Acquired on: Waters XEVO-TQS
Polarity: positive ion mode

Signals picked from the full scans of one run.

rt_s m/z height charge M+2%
52 144.728 9.3e6 - -
61 148.760 1.9e7 - -
61 148.824 1.7e7 - -
61 148.632 1.6e7 - -
61 149.208 9.8e6 - -
61 351.016 8.7e6 - -
61 351.080 8.6e6 - -
61 162.905 8.1e6 - -
64 158.105 1.0e7 - -
64 157.785 8.6e6 - -
64 312.677 8.4e6 - -
64 350.760 8.3e6 - -
64 260.769 8.2e6 - -
68 184.923 1.3e7 - -
68 352.872 1.2e7 - -
68 184.731 8.4e6 - -
71 171.226 1.3e7 - -
71 171.162 1.2e7 - -
71 170.970 1.2e7 - -
71 171.290 9.6e6 - -
71 272.994 8.6e6 - -
74 180.890 3.4e7 - -
74 180.954 3.3e7 - -
74 181.018 3.2e7 - -
74 181.082 3.1e7 - -
74 180.762 3.1e7 - -
74 180.826 3.0e7 - -
74 180.698 2.9e7 - -
74 181.146 2.8e7 - -
74 180.570 2.1e7 - -
74 350.824 8.9e6 - -
80 332.775 1.3e8 - -
80 332.839 1.3e8 - -
80 332.903 1.3e8 - -
80 332.711 1.3e8 - -
80 333.031 1.3e8 - -
80 360.041 1.3e8 - -
80 332.967 1.3e8 - -
80 332.647 1.3e8 - -
80 304.036 1.3e8 - -
